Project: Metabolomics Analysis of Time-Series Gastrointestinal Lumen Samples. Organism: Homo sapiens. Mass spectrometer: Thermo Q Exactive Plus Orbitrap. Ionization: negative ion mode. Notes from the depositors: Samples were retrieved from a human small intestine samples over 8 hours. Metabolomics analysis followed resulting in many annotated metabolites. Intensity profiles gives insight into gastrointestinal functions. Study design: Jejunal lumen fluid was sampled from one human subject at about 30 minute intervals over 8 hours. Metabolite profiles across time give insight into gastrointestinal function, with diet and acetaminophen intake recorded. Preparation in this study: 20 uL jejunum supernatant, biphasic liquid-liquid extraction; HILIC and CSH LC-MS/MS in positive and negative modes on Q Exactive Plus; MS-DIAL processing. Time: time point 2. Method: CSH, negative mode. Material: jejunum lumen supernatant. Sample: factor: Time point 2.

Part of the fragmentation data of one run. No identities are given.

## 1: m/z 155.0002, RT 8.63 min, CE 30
118.2311:13 102.2752:16 101.3853:14 100.4102:13 96.0160:12 92.3882:13 72.9916:100

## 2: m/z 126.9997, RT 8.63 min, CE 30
76.7835:100

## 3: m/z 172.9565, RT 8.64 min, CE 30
172.9564:20 154.9458:100

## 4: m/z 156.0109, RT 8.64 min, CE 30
156.0110:100 92.0490:47 79.9795:3 78.9718:3

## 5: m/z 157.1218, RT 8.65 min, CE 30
157.1219:100 113.9247:86 113.0966:4 98.9375:23 93.0526:6 89.0228:6 75.0072:21

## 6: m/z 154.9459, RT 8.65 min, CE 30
154.9458:100 134.9736:2 100.9702:1 78.1108:1 73.0277:1 72.9916:12

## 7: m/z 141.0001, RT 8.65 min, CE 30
108.8296:78 100.4737:100

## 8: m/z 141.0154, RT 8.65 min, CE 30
116.3359:100 88.1447:87

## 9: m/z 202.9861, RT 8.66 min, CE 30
202.9857:31 174.9910:100 160.9753:46 132.9808:7

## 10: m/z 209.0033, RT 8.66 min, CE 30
154.9463:4 141.0150:28 126.9996:100 116.9033:4 108.9848:4

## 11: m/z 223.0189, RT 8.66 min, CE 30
141.0154:100

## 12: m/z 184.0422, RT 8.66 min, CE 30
184.0421:100 182.0263:2 166.0312:9 94.9786:2 76.9683:5 73.9819:1

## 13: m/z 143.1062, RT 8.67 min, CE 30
143.1057:100 113.2497:29 96.8038:31 84.7036:26

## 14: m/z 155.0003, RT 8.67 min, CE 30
136.0309:17 124.0707:15 117.0432:13 72.9915:100

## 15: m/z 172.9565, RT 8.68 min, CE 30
172.9565:20 154.9458:100

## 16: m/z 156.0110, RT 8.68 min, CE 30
156.0109:100 92.0490:44 79.9797:2 78.9717:1

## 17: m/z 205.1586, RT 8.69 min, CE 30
205.1585:100 191.7939:1 162.8917:3 157.1570:1 94.1150:2 93.1019:1

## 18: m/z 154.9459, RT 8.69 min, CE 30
154.9458:100 103.7044:1 73.0281:2 72.9915:12

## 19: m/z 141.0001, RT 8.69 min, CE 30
110.8654:95 92.6657:99 76.5217:100

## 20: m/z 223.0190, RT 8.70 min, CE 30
141.0516:5 141.0154:100 99.0051:6

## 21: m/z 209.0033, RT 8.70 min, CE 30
203.9176:5 191.0552:4 166.9821:6 141.0157:19 126.9996:100 84.9888:3

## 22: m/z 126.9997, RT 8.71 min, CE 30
126.9037:100

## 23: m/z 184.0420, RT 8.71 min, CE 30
184.0422:100 166.0315:8 109.9242:1 94.9790:4 76.9684:4 74.9711:1

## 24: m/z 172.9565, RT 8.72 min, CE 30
172.9565:20 154.9458:100

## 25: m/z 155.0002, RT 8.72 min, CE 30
72.9955:14 72.9917:100

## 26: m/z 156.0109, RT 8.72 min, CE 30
156.0110:100 92.0490:45 79.9795:3 78.9719:2

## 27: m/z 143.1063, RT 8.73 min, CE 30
143.1065:100 103.2175:47 94.8477:47 93.3253:51 70.3594:41

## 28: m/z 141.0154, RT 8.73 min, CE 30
89.3322:100

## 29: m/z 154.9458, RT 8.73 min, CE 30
154.9459:100 122.1089:1 111.1473:1 72.9916:11

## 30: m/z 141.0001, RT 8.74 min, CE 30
99.0045:100 91.3924:74 78.7695:86
